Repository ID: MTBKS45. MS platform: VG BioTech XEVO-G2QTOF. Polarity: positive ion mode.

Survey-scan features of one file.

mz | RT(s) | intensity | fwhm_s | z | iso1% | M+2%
179.066 | 666 | 4.0e2 | 2 | - | - | -
315.197 | 667 | 4.8e2 | 2 | - | - | -
158.098 | 667 | 4.4e2 | 1 | - | - | -
571.460 | 667 | 4.1e2 | 2 | - | - | -
273.170 | 667 | 3.4e2 | 1 | - | - | -
483.412 | 667 | 6.5e2 | 2 | - | - | -
279.092 | 668 | 6.7e2 | 1 | - | - | -
583.414 | 668 | 6.2e2 | 1 | - | - | -
333.305 | 668 | 3.9e2 | 1 | - | - | -
157.135 | 668 | 3.4e2 | 2 | - | - | -
252.218 | 668 | 3.3e2 | 2 | - | - | -
639.279 | 668 | 3.3e2 | 1 | 1 | 43 | -
511.435 | 668 | 6.1e2 | 1 | 1 | 18 | -
174.130 | 668 | 5.0e2 | 1 | - | - | -
423.386 | 668 | 7.0e2 | 2 | - | - | -
511.442 | 668 | 5.8e2 | 1 | - | - | -
182.191 | 668 | 4.9e2 | 2 | - | - | -
421.359 | 668 | 5.9e2 | 1 | - | - | -
382.313 | 668 | 5.2e2 | 1 | - | - | -
407.261 | 668 | 3.9e2 | 2 | - | - | -
188.958 | 668 | 4.8e2 | 1 | - | - | -
378.355 | 668 | 6.3e2 | 2 | - | - | -
151.098 | 669 | 4.4e2 | 1 | - | - | -
328.267 | 669 | 4.3e2 | 2 | - | - | -
188.962 | 669 | 3.6e2 | 1 | - | - | -
570.467 | 669 | 4.1e2 | 1 | - | - | -
187.125 | 669 | 3.8e2 | 3 | - | - | -
130.163 | 669 | 4.1e2 | 1 | - | - | -
151.094 | 669 | 4.2e2 | 1 | - | - | -
199.182 | 669 | 3.3e2 | 2 | - | - | -
315.255 | 669 | 3.6e2 | 1 | - | - | -
103.958 | 669 | 4.6e2 | 1 | - | - | -
181.125 | 670 | 5.0e2 | 1 | - | - | -
190.960 | 670 | 4.8e2 | 2 | - | - | -
142.097 | 670 | 3.7e2 | 1 | - | - | -
378.360 | 670 | 3.6e2 | 1 | - | - | -
174.129 | 670 | 5.0e2 | 1 | - | - | -
187.129 | 670 | 3.3e2 | 1 | - | - | -
382.319 | 670 | 5.4e2 | 3 | - | - | -
616.400 | 670 | 4.8e2 | 1 | - | - | -
377.324 | 670 | 4.2e2 | 2 | - | - | -
661.414 | 671 | 4.0e2 | 2 | - | - | -
149.934 | 671 | 3.7e2 | 1 | - | - | -
438.381 | 671 | 3.4e2 | 3 | - | - | -
1240.525 | 671 | 6.2e2 | 4 | - | - | -
382.242 | 671 | 5.0e2 | 1 | - | - | -
407.262 | 671 | 4.0e2 | 1 | - | - | -
616.409 | 671 | 6.0e2 | 2 | - | - | -
554.454 | 671 | 3.8e2 | 1 | - | - | -
139.122 | 671 | 4.6e2 | 1 | - | - | -
315.192 | 671 | 4.2e2 | 1 | - | - | -
637.267 | 671 | 3.8e2 | 1 | 1 | 53 | -
382.246 | 671 | 3.5e2 | 1 | - | - | -
466.418 | 672 | 6.5e2 | 1 | - | - | -
526.434 | 672 | 5.0e2 | 2 | - | - | -
665.265 | 672 | 4.9e2 | 1 | - | - | -
653.257 | 672 | 5.2e2 | 2 | - | - | -
653.266 | 672 | 5.7e2 | 2 | 1 | 34 | -
622.208 | 672 | 5.0e2 | 2 | - | - | -
669.264 | 672 | 7.4e2 | 1 | 1 | 55 | -
257.269 | 672 | 4.8e2 | 1 | - | - | -
526.425 | 672 | 4.0e2 | 1 | - | - | -
103.958 | 672 | 4.0e2 | 2 | - | - | -
181.125 | 672 | 3.8e2 | 3 | - | - | -
382.251 | 672 | 3.6e2 | 1 | - | - | -
466.405 | 673 | 5.5e2 | 1 | - | - | -
616.405 | 673 | 4.3e2 | 1 | - | - | -
669.296 | 673 | 4.5e2 | 1 | - | - | -
252.219 | 673 | 3.5e2 | 1 | - | - | -
174.127 | 673 | 4.4e2 | 1 | - | - | -
251.188 | 673 | 6.0e2 | 3 | - | - | -
482.411 | 673 | 4.3e2 | 3 | - | - | -
187.130 | 673 | 4.2e2 | 2 | - | - | -
510.437 | 673 | 3.6e2 | 2 | - | - | -
114.092 | 674 | 3.4e2 | 1 | - | - | -
273.168 | 674 | 4.8e2 | 1 | - | - | -
172.135 | 674 | 3.6e2 | 1 | - | - | -
155.109 | 674 | 4.1e2 | 1 | - | - | -
284.287 | 674 | 4.9e2 | 1 | - | - | -
155.106 | 674 | 4.2e2 | 1 | - | - | -
600.418 | 675 | 5.5e2 | 1 | - | - | -
377.325 | 675 | 4.0e2 | 1 | - | - | -
229.141 | 675 | 3.7e2 | 2 | - | - | -
256.265 | 675 | 3.6e2 | 1 | - | - | -
616.411 | 675 | 3.3e2 | 0 | - | - | -
181.123 | 675 | 4.2e2 | 1 | - | - | -
536.167 | 675 | 5.5e2 | 2 | - | - | -
279.099 | 675 | 5.0e2 | 1 | - | - | -
174.130 | 675 | 4.7e2 | 2 | - | - | -
190.961 | 675 | 4.0e2 | 2 | - | - | -
170.098 | 675 | 6.0e2 | 3 | - | - | -
600.411 | 675 | 5.8e2 | 1 | - | - | -
103.956 | 676 | 3.4e2 | 0 | - | - | -
149.024 | 676 | 5.0e2 | 3 | - | - | -
130.161 | 676 | 5.1e2 | 2 | - | - | -
273.164 | 676 | 3.6e2 | 1 | - | - | -
181.127 | 676 | 3.5e2 | 1 | - | - | -
282.224 | 676 | 3.8e2 | 1 | - | - | -
190.958 | 677 | 5.5e2 | 3 | - | - | -
102.090 | 677 | 3.5e2 | 1 | - | - | -
